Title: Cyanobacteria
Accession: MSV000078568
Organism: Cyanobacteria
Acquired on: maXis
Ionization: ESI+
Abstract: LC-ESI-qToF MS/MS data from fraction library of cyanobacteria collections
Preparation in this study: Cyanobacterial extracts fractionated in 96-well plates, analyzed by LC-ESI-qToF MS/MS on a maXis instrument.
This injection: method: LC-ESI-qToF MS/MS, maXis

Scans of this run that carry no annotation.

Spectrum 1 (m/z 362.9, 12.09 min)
227.0 ; intensité 100
159.0 ; intensité 79
361.2 ; intensité 6
228.0 ; intensité 6
361.1 ; intensité 6
294.9 ; intensité 6
361.2 ; intensité 5
362.7 ; intensité 5
363.2 ; intensité 5
160.0 ; intensité 5
252.9 ; intensité 4
359.6 ; intensité 4
363.3 ; intensité 4
199.5 ; intensité 4
153.3 ; intensité 4
361.2 ; intensité 4
110.6 ; intensité 4
72.0 ; intensité 4
216.9 ; intensité 4
363.2 ; intensité 3
128.4 ; intensité 3
305.2 ; intensité 3
94.0 ; intensité 3
150.0 ; intensité 3
127.0 ; intensité 3
67.1 ; intensité 3
271.2 ; intensité 3
321.1 ; intensité 3

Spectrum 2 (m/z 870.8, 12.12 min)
226.9 ; intensité 100
362.9 ; intensité 46
430.9 ; intensité 34
159.0 ; intensité 32
566.9 ; intensité 22
498.9 ; intensité 21
870.7 ; intensité 20
294.9 ; intensité 17
867.6 ; intensité 16
634.9 ; intensité 14
702.9 ; intensité 12
228.0 ; intensité 11
431.9 ; intensité 11
473.4 ; intensité 11
805.9 ; intensité 11
48.4 ; intensité 11
615.5 ; intensité 11
97.3 ; intensité 10
291.2 ; intensité 10
734.8 ; intensité 10
80.3 ; intensité 10
787.8 ; intensité 10
337.0 ; intensité 9
669.1 ; intensité 9
352.8 ; intensité 9
645.8 ; intensité 9
727.5 ; intensité 9
799.6 ; intensité 9

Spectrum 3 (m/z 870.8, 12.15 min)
227.0 ; intensité 100
362.9 ; intensité 39
430.9 ; intensité 23
867.6 ; intensité 18
242.9 ; intensité 17
498.9 ; intensité 16
702.9 ; intensité 15
566.9 ; intensité 12
176.7 ; intensité 11
702.8 ; intensité 10
229.0 ; intensité 10
870.6 ; intensité 10
135.0 ; intensité 9
262.9 ; intensité 9
352.9 ; intensité 9
438.8 ; intensité 9
634.9 ; intensité 9
600.8 ; intensité 9
800.9 ; intensité 9
834.8 ; intensité 9
159.0 ; intensité 8
439.1 ; intensité 8
568.9 ; intensité 8
615.5 ; intensité 8
422.9 ; intensité 8
425.9 ; intensité 8
736.6 ; intensité 8
737.2 ; intensité 8

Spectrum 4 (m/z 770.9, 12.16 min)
227.0 ; intensité 100
498.9 ; intensité 59
430.9 ; intensité 58
362.9 ; intensité 46
566.9 ; intensité 35
634.9 ; intensité 32
702.9 ; intensité 16
294.9 ; intensité 11
159.0 ; intensité 10
499.9 ; intensité 9
431.9 ; intensité 9
770.8 ; intensité 8
703.9 ; intensité 8
567.9 ; intensité 8
636.9 ; intensité 7
228.0 ; intensité 6
500.9 ; intensité 5
371.0 ; intensité 5
155.6 ; intensité 5
635.9 ; intensité 5
360.9 ; intensité 5
696.7 ; intensité 4
745.5 ; intensité 4
473.1 ; intensité 4
499.0 ; intensité 4
242.9 ; intensité 4
235.1 ; intensité 4
466.5 ; intensité 4

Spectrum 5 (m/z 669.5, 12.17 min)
629.4 ; intensité 100
226.9 ; intensité 61
159.0 ; intensité 52
669.5 ; intensité 41
362.9 ; intensité 29
630.4 ; intensité 28
430.9 ; intensité 26
498.9 ; intensité 17
283.3 ; intensité 15
669.6 ; intensité 13
669.3 ; intensité 12
145.9 ; intensité 12
294.9 ; intensité 12
259.8 ; intensité 11
312.3 ; intensité 11
635.9 ; intensité 11
566.9 ; intensité 10
626.9 ; intensité 10
395.1 ; intensité 10
177.1 ; intensité 10
173.7 ; intensité 9
225.0 ; intensité 9
259.1 ; intensité 9
266.0 ; intensité 9
301.2 ; intensité 9
311.3 ; intensité 9
666.5 ; intensité 9
363.9 ; intensité 9

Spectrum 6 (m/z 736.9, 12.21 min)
227.0 ; intensité 100
430.9 ; intensité 52
362.9 ; intensité 41
159.0 ; intensité 23
734.6 ; intensité 20
566.9 ; intensité 16
498.9 ; intensité 15
736.6 ; intensité 15
432.9 ; intensité 14
736.5 ; intensité 14
733.5 ; intensité 13
228.0 ; intensité 12
294.9 ; intensité 11
634.9 ; intensité 11
671.4 ; intensité 11
469.9 ; intensité 10
735.0 ; intensité 10
61.9 ; intensité 10
522.6 ; intensité 10
399.2 ; intensité 9
235.1 ; intensité 9
396.0 ; intensité 9
523.6 ; intensité 9
496.0 ; intensité 9
665.5 ; intensité 9
571.9 ; intensité 8
732.5 ; intensité 8
622.8 ; intensité 8

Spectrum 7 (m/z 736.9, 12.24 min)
227.0 ; intensité 100
362.9 ; intensité 28
430.9 ; intensité 21
159.0 ; intensité 16
432.9 ; intensité 14
566.9 ; intensité 14
736.5 ; intensité 14
734.6 ; intensité 13
294.9 ; intensité 13
138.5 ; intensité 12
736.5 ; intensité 11
498.9 ; intensité 11
538.6 ; intensité 10
734.3 ; intensité 10
530.5 ; intensité 9
697.0 ; intensité 9
228.0 ; intensité 8
537.0 ; intensité 8
705.6 ; intensité 8
431.9 ; intensité 8
496.6 ; intensité 8
734.6 ; intensité 8
229.0 ; intensité 8
466.5 ; intensité 8
596.9 ; intensité 8
357.9 ; intensité 7
363.9 ; intensité 7
634.9 ; intensité 7

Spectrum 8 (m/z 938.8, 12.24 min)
227.0 ; intensité 100
430.9 ; intensité 24
277.2 ; intensité 23
362.9 ; intensité 20
634.9 ; intensité 20
294.9 ; intensité 16
159.0 ; intensité 13
702.9 ; intensité 13
465.2 ; intensité 13
498.9 ; intensité 12
447.9 ; intensité 10
490.0 ; intensité 10
264.9 ; intensité 9
519.2 ; intensité 9
566.9 ; intensité 9
510.8 ; intensité 9
362.8 ; intensité 8
556.9 ; intensité 8
431.9 ; intensité 8
158.9 ; intensité 8
333.2 ; intensité 8
226.0 ; intensité 8
302.2 ; intensité 8
870.8 ; intensité 8
242.9 ; intensité 7
388.9 ; intensité 7
656.6 ; intensité 7
906.8 ; intensité 7

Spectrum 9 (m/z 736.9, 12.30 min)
227.0 ; intensité 100
430.9 ; intensité 23
498.9 ; intensité 20
733.6 ; intensité 13
159.0 ; intensité 12
362.9 ; intensité 11
702.9 ; intensité 10
573.2 ; intensité 9
329.2 ; intensité 8
294.9 ; intensité 8
494.6 ; intensité 8
495.6 ; intensité 8
676.4 ; intensité 8
210.3 ; intensité 7
404.1 ; intensité 7
431.9 ; intensité 7
634.9 ; intensité 7
207.0 ; intensité 7
680.5 ; intensité 7
699.0 ; intensité 7
736.5 ; intensité 7
242.9 ; intensité 7
432.9 ; intensité 7
469.3 ; intensité 7
537.9 ; intensité 7
422.9 ; intensité 6
163.0 ; intensité 6
665.6 ; intensité 6

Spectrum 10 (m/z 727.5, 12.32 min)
685.4 ; intensité 100
686.4 ; intensité 45
687.4 ; intensité 23
727.5 ; intensité 14
227.0 ; intensité 3
430.9 ; intensité 3

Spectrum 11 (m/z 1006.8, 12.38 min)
227.0 ; intensité 100
430.9 ; intensité 34
362.9 ; intensité 15
566.9 ; intensité 15
838.9 ; intensité 14
702.9 ; intensité 14
770.9 ; intensité 14
294.9 ; intensité 14
635.9 ; intensité 12
169.7 ; intensité 11
120.0 ; intensité 10
339.2 ; intensité 10
259.9 ; intensité 10
500.4 ; intensité 10
560.9 ; intensité 10
662.4 ; intensité 10
752.7 ; intensité 10
940.8 ; intensité 10
847.7 ; intensité 9
48.4 ; intensité 9
682.5 ; intensité 9
342.2 ; intensité 9
577.3 ; intensité 9
243.9 ; intensité 9
496.6 ; intensité 9
918.0 ; intensité 9
498.9 ; intensité 8
715.8 ; intensité 8

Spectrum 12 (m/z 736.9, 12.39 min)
227.0 ; intensité 100
430.9 ; intensité 59
362.9 ; intensité 28
566.9 ; intensité 24
159.0 ; intensité 23
498.9 ; intensité 19
736.5 ; intensité 15
634.9 ; intensité 13
734.6 ; intensité 12
100.6 ; intensité 12
405.3 ; intensité 11
736.5 ; intensité 11
435.2 ; intensité 10
566.9 ; intensité 10
226.6 ; intensité 10
329.2 ; intensité 10
422.9 ; intensité 10
469.9 ; intensité 10
733.5 ; intensité 10
494.6 ; intensité 9
672.4 ; intensité 9
229.0 ; intensité 9
567.9 ; intensité 9
190.5 ; intensité 8
480.5 ; intensité 8
734.8 ; intensité 8
365.0 ; intensité 8
623.6 ; intensité 8

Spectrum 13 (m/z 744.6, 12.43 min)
744.6 ; intensité 100
226.9 ; intensité 22
430.9 ; intensité 14
362.9 ; intensité 13
602.4 ; intensité 12
266.3 ; intensité 11
134.0 ; intensité 11
607.7 ; intensité 11
741.5 ; intensité 11
271.0 ; intensité 10
272.7 ; intensité 9
469.7 ; intensité 9
200.9 ; intensité 9
372.8 ; intensité 9
563.9 ; intensité 9
583.2 ; intensité 9
693.7 ; intensité 9
730.5 ; intensité 9
405.9 ; intensité 8
566.9 ; intensité 8
176.0 ; intensité 8
329.2 ; intensité 8
335.2 ; intensité 8
564.0 ; intensité 8
242.9 ; intensité 8
269.0 ; intensité 8
439.2 ; intensité 8
702.8 ; intensité 8

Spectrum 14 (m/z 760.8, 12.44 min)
340.3 ; intensité 100
634.5 ; intensité 99
227.0 ; intensité 79
757.5 ; intensité 48
550.4 ; intensité 48
635.5 ; intensité 37
159.0 ; intensité 30
216.9 ; intensité 30
623.5 ; intensité 29
551.4 ; intensité 26
261.2 ; intensité 23
622.5 ; intensité 23
592.5 ; intensité 23
157.1 ; intensité 21
758.0 ; intensité 21
747.6 ; intensité 20
732.4 ; intensité 18
396.3 ; intensité 18
477.2 ; intensité 18
636.1 ; intensité 18
359.3 ; intensité 18
406.3 ; intensité 18
692.8 ; intensité 18
95.4 ; intensité 17
420.9 ; intensité 17
604.5 ; intensité 17
336.2 ; intensité 17
589.4 ; intensité 16

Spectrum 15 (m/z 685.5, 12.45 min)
685.4 ; intensité 100
226.9 ; intensité 9
430.9 ; intensité 4
498.9 ; intensité 3
107.0 ; intensité 3
683.4 ; intensité 3
635.9 ; intensité 3
362.9 ; intensité 3
466.5 ; intensité 3
159.0 ; intensité 2
566.9 ; intensité 2
682.6 ; intensité 2
410.9 ; intensité 2
650.4 ; intensité 2
294.9 ; intensité 2
380.0 ; intensité 2
614.4 ; intensité 2
465.2 ; intensité 2
479.2 ; intensité 2
273.2 ; intensité 2
683.5 ; intensité 2
378.9 ; intensité 2
319.0 ; intensité 2
339.0 ; intensité 2
454.9 ; intensité 2
682.6 ; intensité 2
685.6 ; intensité 2
565.8 ; intensité 2

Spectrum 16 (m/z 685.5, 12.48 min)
685.4 ; intensité 100
227.0 ; intensité 7
566.9 ; intensité 4
379.9 ; intensité 4
430.9 ; intensité 4
159.0 ; intensité 3
362.9 ; intensité 3
311.9 ; intensité 3
108.0 ; intensité 3
272.2 ; intensité 2
457.1 ; intensité 2
683.4 ; intensité 2
625.9 ; intensité 2
683.7 ; intensité 2
200.9 ; intensité 2
404.9 ; intensité 2
529.2 ; intensité 2
685.1 ; intensité 2
97.7 ; intensité 2
371.2 ; intensité 2
432.2 ; intensité 2
436.2 ; intensité 2
685.6 ; intensité 2
231.2 ; intensité 2
447.9 ; intensité 2
641.5 ; intensité 2
555.4 ; intensité 2
682.4 ; intensité 2

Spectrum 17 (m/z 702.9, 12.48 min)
227.0 ; intensité 100
430.9 ; intensité 90
159.0 ; intensité 32
362.9 ; intensité 30
294.9 ; intensité 21
566.9 ; intensité 19
498.9 ; intensité 17
431.9 ; intensité 14
700.5 ; intensité 10
634.9 ; intensité 9
567.9 ; intensité 9
139.7 ; intensité 8
203.3 ; intensité 8
432.9 ; intensité 8
228.0 ; intensité 8
229.0 ; intensité 8
430.8 ; intensité 7
157.5 ; intensité 7
189.1 ; intensité 7
219.1 ; intensité 6
229.0 ; intensité 6
67.2 ; intensité 6
117.1 ; intensité 6
160.0 ; intensité 6
291.1 ; intensité 6
66.9 ; intensité 6
702.5 ; intensité 6
181.8 ; intensité 5

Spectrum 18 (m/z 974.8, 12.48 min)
362.9 ; intensité 100
227.0 ; intensité 98
702.9 ; intensité 39
430.9 ; intensité 36
838.8 ; intensité 30
770.8 ; intensité 27
566.9 ; intensité 19
294.9 ; intensité 16
634.9 ; intensité 15
466.5 ; intensité 14
159.0 ; intensité 14
467.5 ; intensité 13
567.9 ; intensité 10
498.9 ; intensité 9
236.9 ; intensité 9
266.0 ; intensité 8
309.1 ; intensité 8
123.6 ; intensité 8
567.9 ; intensité 8
216.0 ; intensité 7
292.0 ; intensité 7
364.9 ; intensité 7
565.2 ; intensité 7
868.8 ; intensité 7
495.6 ; intensité 7
974.8 ; intensité 7
309.3 ; intensité 7
367.0 ; intensité 7

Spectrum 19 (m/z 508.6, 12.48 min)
508.6 ; intensité 100
371.2 ; intensité 22
439.1 ; intensité 19
252.3 ; intensité 10
330.8 ; intensité 9
227.0 ; intensité 9
270.3 ; intensité 9
437.2 ; intensité 8
50.9 ; intensité 8
437.2 ; intensité 8
469.0 ; intensité 8
470.4 ; intensité 8
505.4 ; intensité 8
508.3 ; intensité 8
506.5 ; intensité 8
509.0 ; intensité 7
204.7 ; intensité 7
508.3 ; intensité 7
508.5 ; intensité 7
131.8 ; intensité 7
440.1 ; intensité 7
448.3 ; intensité 7
254.3 ; intensité 6
255.3 ; intensité 6
320.9 ; intensité 6
469.8 ; intensité 6
505.4 ; intensité 6
256.3 ; intensité 6

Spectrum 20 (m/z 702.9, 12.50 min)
430.9 ; intensité 100
227.0 ; intensité 83
159.0 ; intensité 28
362.9 ; intensité 27
498.9 ; intensité 25
566.9 ; intensité 17
634.9 ; intensité 7
183.2 ; intensité 7
71.6 ; intensité 7
294.9 ; intensité 7
699.5 ; intensité 7
702.6 ; intensité 6
700.5 ; intensité 6
217.2 ; intensité 6
164.9 ; intensité 6
494.5 ; intensité 6
200.2 ; intensité 5
91.0 ; intensité 5
300.9 ; intensité 5
121.0 ; intensité 5
618.4 ; intensité 5
664.4 ; intensité 5
499.9 ; intensité 4
495.3 ; intensité 4
499.0 ; intensité 4
700.6 ; intensité 4
700.0 ; intensité 4
363.9 ; intensité 4

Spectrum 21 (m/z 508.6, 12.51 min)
508.6 ; intensité 100
439.2 ; intensité 14
284.3 ; intensité 12
254.3 ; intensité 11
226.9 ; intensité 10
371.2 ; intensité 9
211.5 ; intensité 8
193.2 ; intensité 7
370.2 ; intensité 7
506.3 ; intensité 6
256.3 ; intensité 6
256.3 ; intensité 6
443.0 ; intensité 6
216.9 ; intensité 6
506.5 ; intensité 6
506.8 ; intensité 6
441.3 ; intensité 6
505.5 ; intensité 6
270.3 ; intensité 5
352.9 ; intensité 5
362.9 ; intensité 5
504.0 ; intensité 5
465.5 ; intensité 5
159.0 ; intensité 5
239.0 ; intensité 5
379.9 ; intensité 5
320.9 ; intensité 5
505.5 ; intensité 5
